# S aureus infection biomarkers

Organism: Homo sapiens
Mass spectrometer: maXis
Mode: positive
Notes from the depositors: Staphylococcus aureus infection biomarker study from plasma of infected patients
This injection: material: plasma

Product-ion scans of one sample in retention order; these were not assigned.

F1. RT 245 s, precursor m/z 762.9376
# VERY STRONG (>70%)
133.0857
# STRONG (30-70%)
525.2880 217.0297 437.2348 177.1118 481.2635 281.1007 393.2131 305.1531 569.3182 349.1815
# MEDIUM (10-30%)
89.0613 111.0414 221.1349 327.2025 95.0518 173.0777 394.2228

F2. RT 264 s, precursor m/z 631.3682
# VERY STRONG (>70%)
401.3054
# MEDIUM (10-30%)
402.3048 383.2986 419.3154 253.1916 299.1385
# WEAK (<10%)
420.3184 254.2014 213.1602 365.2840 241.1956 329.1469 347.2714 199.1479 161.1372 323.2787 105.0717 255.2099

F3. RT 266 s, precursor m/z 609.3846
# VERY STRONG (>70%)
609.3806
# STRONG (30-70%)
180.1005
# MEDIUM (10-30%)
303.1701
# WEAK (<10%)
124.0756 182.0848 181.1076 281.2262 484.2628 164.0696 287.1339 239.1776 361.1803 607.3746 184.0728 159.1203 458.4366 504.2801 150.0354

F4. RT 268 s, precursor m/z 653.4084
# VERY STRONG (>70%)
653.4062
# WEAK (<10%)
651.3929 301.1189 285.1190 205.1183 136.0731 452.2823 299.1357 427.1526 622.0372 355.1597 147.0460 397.9933

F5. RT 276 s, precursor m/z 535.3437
# VERY STRONG (>70%)
535.3437
# WEAK (<10%)
297.1330 533.2657 357.2280 271.0880 533.3276 299.1322 159.1133 275.0807 411.3214 158.0036 217.0244

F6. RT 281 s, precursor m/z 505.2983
# VERY STRONG (>70%)
505.2977
# MEDIUM (10-30%)
445.2788
# WEAK (<10%)
446.2742 387.2501 110.0706 283.1649 133.1026 354.2488 302.0204 84.0465 231.9864 303.1985

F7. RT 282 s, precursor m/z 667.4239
# VERY STRONG (>70%)
667.4230
# MEDIUM (10-30%)
315.1309 315.0974 233.0911
# WEAK (<10%)
188.0703 443.1429 187.0829 316.1345 205.0953 622.0369 511.1938 291.0952 444.1477 528.2001 529.2067 232.0790 229.0995 216.0909

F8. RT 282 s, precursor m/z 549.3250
# VERY STRONG (>70%)
549.3227
# MEDIUM (10-30%)
489.3020
# WEAK (<10%)
490.3117 369.0313 547.3550 184.0630 431.2531 104.1131 384.9588 392.8746 491.3109 454.2961

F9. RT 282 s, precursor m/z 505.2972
# VERY STRONG (>70%)
505.2983
# MEDIUM (10-30%)
445.2798
# WEAK (<10%)
209.1208 142.9365 387.2320

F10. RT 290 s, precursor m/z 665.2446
# VERY STRONG (>70%)
315.1328 511.1995 188.0700 315.0998
# STRONG (30-70%)
233.0898 529.2108 443.1459 528.1981 205.0940
# MEDIUM (10-30%)
172.0734 215.0789 229.0959 512.2010 291.0978 187.0861 316.1284 425.1286 488.3364

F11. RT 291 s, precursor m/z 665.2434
# VERY STRONG (>70%)
315.1326 315.0976
# STRONG (30-70%)
188.0709 233.0895
# MEDIUM (10-30%)
443.1424 333.1088 529.2025 425.1300 511.1999 205.0943 229.0949 316.1363 291.0948 189.0735 489.3113 172.0754 587.2075 622.0250

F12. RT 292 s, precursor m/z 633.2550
# VERY STRONG (>70%)
299.1371
# MEDIUM (10-30%)
300.1405 327.1311 427.1477
# WEAK (<10%)
633.2587 615.2380 429.1689 299.0973 326.1203 317.1090 428.1558 382.3197 271.1490 283.0967 538.2448 189.0957 597.2313 285.1156

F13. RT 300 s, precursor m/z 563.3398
# VERY STRONG (>70%)
563.3408
# MEDIUM (10-30%)
503.3224
# WEAK (<10%)
184.0754 445.2673 195.1126 179.0891 386.2724 350.1294 261.1393 299.1318 134.0477

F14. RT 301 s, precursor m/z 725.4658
# VERY STRONG (>70%)
725.4674
# WEAK (<10%)
159.0944 133.0827 106.0875 145.0691 454.0728 667.3434 129.1075 137.0782 723.4537

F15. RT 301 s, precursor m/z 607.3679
# VERY STRONG (>70%)
607.3737
# MEDIUM (10-30%)
429.2856
# WEAK (<10%)
547.3638 547.3366 548.3667 430.2983 349.0946 299.1472 286.1290 542.3169

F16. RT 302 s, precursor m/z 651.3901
# VERY STRONG (>70%)
651.3934
# MEDIUM (10-30%)
184.0701 475.3421
# WEAK (<10%)
299.1402 476.3444 591.3804 301.1087 238.1074 316.1308 171.1123 593.3714 138.0871 239.1154

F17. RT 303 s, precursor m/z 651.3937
# VERY STRONG (>70%)
651.3956
# MEDIUM (10-30%)
591.3718
# WEAK (<10%)
475.3369 473.2958 299.1389 592.3643 173.1363 359.1223 386.9890 344.1654 427.1505 191.0810 476.2830

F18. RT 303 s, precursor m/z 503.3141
# VERY STRONG (>70%)
503.3216
# MEDIUM (10-30%)
461.2690
# WEAK (<10%)
374.1578 258.9449 339.1636 229.0103

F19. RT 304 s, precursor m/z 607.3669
# VERY STRONG (>70%)
607.3597
# MEDIUM (10-30%)
414.2967 547.3314
# WEAK (<10%)
339.2672 321.2578 432.3070 415.3047 413.2554 434.8601 509.2589 497.2669

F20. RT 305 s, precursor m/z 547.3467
# VERY STRONG (>70%)
547.3448
# WEAK (<10%)
505.2939 184.0712 325.1106 313.1549 129.0872

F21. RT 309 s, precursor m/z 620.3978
# VERY STRONG (>70%)
540.0062
# STRONG (30-70%)
477.9890 558.0148
# MEDIUM (10-30%)
475.9918 393.9694 455.9850 413.9777 415.9722 331.9519 541.0078
# WEAK (<10%)
351.9592 457.9822 289.9411 353.9562 291.9378 373.9649 329.9534 478.9871

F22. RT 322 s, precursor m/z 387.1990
# VERY STRONG (>70%)
179.0344
# STRONG (30-70%)
221.0444 151.0382
# WEAK (<10%)
239.0566 193.0518 167.0651 223.0567 180.0322 181.0405 195.0633 121.0633 101.9901

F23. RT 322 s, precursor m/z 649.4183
# VERY STRONG (>70%)
299.1396 649.4135
# MEDIUM (10-30%)
300.1407
# WEAK (<10%)
301.1184 441.1625 327.1300 326.1218 271.1100 331.1247 190.0829 443.1819 207.1096 205.1019 383.1559 255.1128 233.0954 324.1308 286.1281

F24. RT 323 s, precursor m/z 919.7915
# VERY STRONG (>70%)
187.1069
# STRONG (30-70%)
120.0826 159.0973 595.2863 102.0590 110.0730
# MEDIUM (10-30%)
129.0991 201.1133 242.1465 156.0786

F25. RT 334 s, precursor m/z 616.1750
# VERY STRONG (>70%)
616.1755
# STRONG (30-70%)
557.1632
# MEDIUM (10-30%)
558.1660
# WEAK (<10%)
614.1754 297.1250 559.1724 555.1653 366.3029 555.1309 307.1542 337.1075 104.1066

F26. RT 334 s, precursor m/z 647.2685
# VERY STRONG (>70%)
299.1385
# MEDIUM (10-30%)
647.2741 300.1409 443.1827
# WEAK (<10%)
327.1328 441.1664 205.0985 190.0866 301.1166 255.1119 413.1671 271.1451 286.1304 326.1253 331.1318 442.1685 329.1470 207.1123

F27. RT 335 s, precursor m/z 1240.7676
# VERY STRONG (>70%)
288.1543
# MEDIUM (10-30%)
289.1595 169.0982 440.2180 120.0815 416.2111 441.2151 191.1024 187.1099
# WEAK (<10%)
283.1393 136.0739 141.1005 129.1016 524.2217 398.2141 422.2111 755.3538 365.1764

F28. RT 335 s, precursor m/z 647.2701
# VERY STRONG (>70%)
299.1378
# MEDIUM (10-30%)
300.1397 647.2711
# WEAK (<10%)
441.1665 190.0870 443.1815 327.1318 255.1106 301.1186 331.1269 301.1396 442.1703 271.1073 285.1200 286.1276 205.0950 188.0714 326.1290

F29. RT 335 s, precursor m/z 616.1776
# VERY STRONG (>70%)
616.1766
# STRONG (30-70%)
557.1624
# MEDIUM (10-30%)
558.1648
# WEAK (<10%)
614.1779 555.1638 559.1652 498.1477 543.1476

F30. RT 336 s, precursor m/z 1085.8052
# VERY STRONG (>70%)
288.1557
# STRONG (30-70%)
120.0793 169.0987 129.1009 136.0758 440.2162
# MEDIUM (10-30%)
216.0949 270.1466 289.1554 416.2116 398.1921 141.1018 223.1067 382.2101 187.1064 383.1974 816.4061 229.1158

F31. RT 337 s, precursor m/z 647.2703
# VERY STRONG (>70%)
299.1382
# MEDIUM (10-30%)
300.1424 255.1130 647.2740
# WEAK (<10%)
313.1533 190.0856 441.1682 301.1240 327.1320 205.0940 315.0869 443.1845 271.1061 285.1261 283.1068 326.1287 188.0718 271.1505

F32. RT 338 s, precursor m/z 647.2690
# VERY STRONG (>70%)
313.1545
# STRONG (30-70%)
299.1391
# MEDIUM (10-30%)
314.1602 205.1009 647.2713 441.1626 315.1282 300.1456 271.1075 255.1084 443.1775
# WEAK (<10%)
341.1483 327.1351 190.0836 340.1375 316.1355 243.1111 315.0829

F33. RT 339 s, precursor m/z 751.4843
# VERY STRONG (>70%)
751.4797
# WEAK (<10%)
110.0694 120.0806 437.1873 672.1508

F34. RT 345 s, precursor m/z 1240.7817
# VERY STRONG (>70%)
288.1533
# STRONG (30-70%)
440.2086 169.0952
# MEDIUM (10-30%)
120.0793 270.1393 136.0754 416.2094 289.1559 417.2128 230.1135
# WEAK (<10%)
398.2016 129.0974 216.0957 283.1408 258.1415 311.1703 219.1525 287.1279

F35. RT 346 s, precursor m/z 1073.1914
# VERY STRONG (>70%)
187.1072
# MEDIUM (10-30%)
136.0750 129.1019 188.1117 120.0800 440.2141 230.1137 283.1551 315.1678 276.1261
# WEAK (<10%)
376.1889 429.2251 529.2683 105.0655 606.3012 201.1234 399.1649 292.1252

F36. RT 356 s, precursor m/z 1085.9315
# VERY STRONG (>70%)
288.1556
# STRONG (30-70%)
136.0755 120.0803
# MEDIUM (10-30%)
169.0945 398.1739 440.2155 289.1577 216.0978 270.1437 141.1007 490.2873 104.1073 431.2203 416.2169 129.1023 283.1429 201.1227 187.1095

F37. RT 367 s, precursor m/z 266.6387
# VERY STRONG (>70%)
184.0737 190.9619 223.1339
# STRONG (30-70%)
216.9783 104.1059 135.0427 124.9988
# MEDIUM (10-30%)
172.9543 136.9305 112.9900 228.9820 224.1371 153.0550 154.9429 198.9708 162.9479 167.0692 149.0101

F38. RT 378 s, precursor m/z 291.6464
# VERY STRONG (>70%)
184.0726 216.9783
# STRONG (30-70%)
104.1064
# MEDIUM (10-30%)
190.9638 228.9761 86.0984 172.9509 91.0520 162.9474 198.9716 244.0277
# WEAK (<10%)
258.0473 95.0838 105.0678 154.9429 124.9994 166.0618 180.9615

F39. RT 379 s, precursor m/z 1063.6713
# VERY STRONG (>70%)
520.3390 544.3391
# STRONG (30-70%)
184.0726 1063.6722
# MEDIUM (10-30%)
545.3424 521.3420 104.1067
# WEAK (<10%)
502.3282 546.3452 526.3289 522.3448 542.3197

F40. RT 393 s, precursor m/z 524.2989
# VERY STRONG (>70%)
184.0727
# STRONG (30-70%)
104.1062 478.3282
# MEDIUM (10-30%)
494.2327 185.0756 339.2886 214.9405
# WEAK (<10%)
479.3299 256.0036 124.9992 163.0135 496.3413 512.2479 435.1561 419.2562 240.1009 252.9564 258.0080

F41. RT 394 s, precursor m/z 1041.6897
# VERY STRONG (>70%)
496.3401 546.3561
# STRONG (30-70%)
184.0730
# MEDIUM (10-30%)
547.3592 1041.6904 497.3435 104.1067
# WEAK (<10%)
478.3293 528.3457 548.3633 498.3466

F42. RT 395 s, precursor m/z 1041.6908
# VERY STRONG (>70%)
496.3405 546.3567
# STRONG (30-70%)
184.0731
# MEDIUM (10-30%)
547.3600 497.3437 104.1067 1041.6913
# WEAK (<10%)
478.3294 548.3627 528.3453 498.3466

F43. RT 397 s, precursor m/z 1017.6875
# VERY STRONG (>70%)
184.0734
# STRONG (30-70%)
496.3417 522.3562
# MEDIUM (10-30%)
497.3441 1017.6887
# WEAK (<10%)
523.3589 104.1071 185.0771 478.3330

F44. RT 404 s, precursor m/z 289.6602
# VERY STRONG (>70%)
256.0035 214.9400
# STRONG (30-70%)
184.0724 188.9253 274.0127
# MEDIUM (10-30%)
237.9930 240.0979 206.9328 124.9998 252.9519 231.9304 229.9873 272.9876 196.9300 104.1055 254.0052 258.0067 270.9662

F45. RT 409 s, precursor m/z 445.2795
# VERY STRONG (>70%)
195.0647
# STRONG (30-70%)
223.0603 167.0701 169.0497 151.0749
# MEDIUM (10-30%)
241.0711 149.0590 141.0548 169.0855 123.0796 197.0802 196.0684
# WEAK (<10%)
121.0638 213.0757 193.0494 177.0547 179.0708 221.0456

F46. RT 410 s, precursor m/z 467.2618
# VERY STRONG (>70%)
467.2625
# MEDIUM (10-30%)
465.2473
# WEAK (<10%)
411.1997 393.1928 292.2989 293.3080 412.2039 195.0687 151.0745 409.1795 184.0714 347.1858 169.0441 225.0661 198.0862 337.1190 168.0730 355.1330

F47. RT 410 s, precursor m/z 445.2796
# VERY STRONG (>70%)
195.0651
# STRONG (30-70%)
223.0595 167.0703 149.0600 169.0502 151.0755
# MEDIUM (10-30%)
221.0443 193.0498 241.0705 141.0534 123.0802 197.0808 169.0856 196.0688
# WEAK (<10%)
239.0562 121.0645 177.0541 224.0643

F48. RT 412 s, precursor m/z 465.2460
# VERY STRONG (>70%)
465.2467
# MEDIUM (10-30%)
409.1872
# WEAK (<10%)
391.1710 195.0634 223.0610 151.0770 241.0690 292.3026 410.1851 197.0809 310.3201 167.0681 421.2562 152.0780 293.2944 347.1879 196.1176 179.0689

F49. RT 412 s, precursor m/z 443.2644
# VERY STRONG (>70%)
221.0446 179.0338
# MEDIUM (10-30%)
151.0394 193.0497 195.0647 222.0460
# WEAK (<10%)
149.0589 180.0357 223.0572 211.0621 167.0699 239.0555 169.0524 151.0760 165.0536 147.0458 121.0640

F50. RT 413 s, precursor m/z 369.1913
# VERY STRONG (>70%)
179.0338
# STRONG (30-70%)
151.0381 221.0446
# WEAK (<10%)
193.0487 180.0332 137.0555 211.0574 184.0742 123.0461 149.0608 107.0490

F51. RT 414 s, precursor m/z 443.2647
# VERY STRONG (>70%)
179.0336 221.0447
# MEDIUM (10-30%)
151.0389 193.0504 195.0637 211.0580 222.0466
# WEAK (<10%)
180.0367 151.0755 149.0607 167.0717 169.0476 165.0542 141.0532 184.0748 223.0627 239.0516

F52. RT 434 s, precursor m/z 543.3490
# VERY STRONG (>70%)
487.2800
# STRONG (30-70%)
104.1076
# MEDIUM (10-30%)
341.3051 146.9809 184.0737
# WEAK (<10%)
506.3632 488.2825 216.9794 240.0991 443.2555

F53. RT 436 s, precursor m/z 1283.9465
# VERY STRONG (>70%)
184.0736
# STRONG (30-70%)
524.3730
# MEDIUM (10-30%)
760.5914 525.3739 758.5754
# WEAK (<10%)
185.0771 761.5914 1283.9617 759.5821 104.1066

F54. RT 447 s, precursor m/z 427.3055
# VERY STRONG (>70%)
427.3026
# MEDIUM (10-30%)
184.0754 343.1914
# WEAK (<10%)
361.2052 180.9570 264.2666 363.2156 189.0094 362.2091 337.1999 198.9661 124.9992 165.0910 157.1037 163.0206 189.1599 131.0019 132.0786

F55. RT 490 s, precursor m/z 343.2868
# VERY STRONG (>70%)
184.0728
# STRONG (30-70%)
264.2660
# MEDIUM (10-30%)
265.2760
# WEAK (<10%)
125.0005 86.0964 256.2718 341.2566 185.0766 186.0795 98.9860

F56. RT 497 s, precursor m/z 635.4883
# VERY STRONG (>70%)
635.4886
# MEDIUM (10-30%)
184.0739
# WEAK (<10%)
633.4708 523.2556 133.0857 140.0688 187.1322 177.1090 633.4171 143.1091 157.1153 339.2474 213.1100 151.9707 147.1023 417.7594 89.0568 103.0732

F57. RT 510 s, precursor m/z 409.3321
# VERY STRONG (>70%)
184.0746
# STRONG (30-70%)
264.2709
# MEDIUM (10-30%)
177.0896 191.1069 163.0736
# WEAK (<10%)
265.2792 262.2519 187.1145 151.0743 165.0941 185.0089 105.0688 201.1282 229.1560 205.1233 125.0019 137.0585 145.0990

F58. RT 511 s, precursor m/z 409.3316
# VERY STRONG (>70%)
184.0730
# STRONG (30-70%)
264.2690
# MEDIUM (10-30%)
262.2527 124.9996
# WEAK (<10%)
265.2738 86.0954 163.0096 185.0119 189.0019 185.0720 354.1967 191.0061 226.0450 209.0625 263.2542

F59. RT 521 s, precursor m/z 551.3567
# VERY STRONG (>70%)
551.3574
# MEDIUM (10-30%)
549.3380
# WEAK (<10%)
165.0924 495.2973 184.0733 421.2237 493.2667 496.2985 422.2293 494.2671 280.1684 227.0564 171.1210 549.4577

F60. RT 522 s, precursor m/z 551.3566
# VERY STRONG (>70%)
551.3554
# MEDIUM (10-30%)
549.3401 165.0920
# WEAK (<10%)
495.2950 493.2738 184.0714 205.1209 421.2312 496.3137 494.2728 275.1486 491.3099 377.3990

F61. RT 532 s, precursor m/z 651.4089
# VERY STRONG (>70%)
651.4103
# MEDIUM (10-30%)
649.3958
# WEAK (<10%)
184.0733 595.3475 185.0763 596.3515 593.3319 521.2622 279.1517 597.3687 239.1081 341.1807 323.1584

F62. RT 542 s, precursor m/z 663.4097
# VERY STRONG (>70%)
663.4091
# WEAK (<10%)
607.3416 608.3477 184.0697 147.0459 279.1609 177.0464 661.5584 241.0889 291.0898

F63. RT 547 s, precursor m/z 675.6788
# VERY STRONG (>70%)
184.0733
# STRONG (30-70%)
338.3409
# MEDIUM (10-30%)
321.3150 339.3462 303.3047
# WEAK (<10%)
185.0748 322.3177 149.1321 163.1496 111.1167 114.0913 135.1172 97.1020 121.1011 128.1070 139.1129

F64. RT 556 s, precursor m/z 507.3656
# VERY STRONG (>70%)
507.3671
# MEDIUM (10-30%)
505.3438
# WEAK (<10%)
505.4227 165.1612 116.1450

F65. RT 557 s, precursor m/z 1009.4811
# VERY STRONG (>70%)
1009.4717
# WEAK (<10%)
147.0473 184.0812 191.0710 192.0675 189.0926 177.1097 145.0645 133.0823 235.1034 249.0784 103.0205 177.0401 300.0686 405.9095 113.0630 167.0604 165.0526

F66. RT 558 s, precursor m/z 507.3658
# VERY STRONG (>70%)
507.3659
# MEDIUM (10-30%)
505.3521
# WEAK (<10%)
452.3043

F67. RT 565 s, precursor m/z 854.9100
# VERY STRONG (>70%)
184.0733
# MEDIUM (10-30%)
854.9145 147.0470 305.9801 133.0863 185.0744 306.9824 191.0736
# WEAK (<10%)
299.0677 177.1112 300.0657 221.1378 307.9809 145.0679 569.3239 235.0967 673.5320 193.0711

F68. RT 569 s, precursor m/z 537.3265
# VERY STRONG (>70%)
309.1051 253.0439 365.1683
# STRONG (30-70%)
282.2784
# MEDIUM (10-30%)
310.1096 499.2717 366.1717 283.2837 421.2318
# WEAK (<10%)
256.2592 327.1161 271.0544 147.1150 254.0458 383.1811 283.2600 422.2243 299.3067

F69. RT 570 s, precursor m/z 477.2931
# VERY STRONG (>70%)
253.0429
# STRONG (30-70%)
309.1040
# MEDIUM (10-30%)
365.1635 254.0484 310.1140
# WEAK (<10%)
147.1161 253.0059 366.1684 327.1126 225.0411 91.0551 363.1774 309.3469

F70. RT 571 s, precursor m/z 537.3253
# VERY STRONG (>70%)
365.1683 309.1062 253.0419 282.2796
# STRONG (30-70%)
254.0477
# MEDIUM (10-30%)
310.1054 283.2818 421.2302 281.2921 499.2764 366.1770 256.2676
# WEAK (<10%)
299.3079 363.1636 311.2954 383.1810 307.1069 271.0540

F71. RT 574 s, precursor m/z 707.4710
# VERY STRONG (>70%)
184.0729
# STRONG (30-70%)
707.4701
# MEDIUM (10-30%)
185.0775
# WEAK (<10%)
595.3401 705.4567 651.4125 593.3289

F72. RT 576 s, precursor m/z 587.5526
# VERY STRONG (>70%)
587.5478
# MEDIUM (10-30%)
558.0185 363.1706
# WEAK (<10%)
184.0762 299.1336 559.0132 284.2559 586.0118 475.9883 585.0610 264.2643

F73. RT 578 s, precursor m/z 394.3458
# VERY STRONG (>70%)
394.3457
# MEDIUM (10-30%)
184.0729 134.0960
# WEAK (<10%)
149.0202 135.1005 264.2719 323.2629 125.0000 150.0278 236.2371

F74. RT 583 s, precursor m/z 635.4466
# VERY STRONG (>70%)
635.4514
# MEDIUM (10-30%)
633.4290
# WEAK (<10%)
268.2987 250.2503 633.3535 579.3867 264.2701 177.1097 580.3831 577.3729 619.6545 144.0799 139.0782 125.0931 147.0433
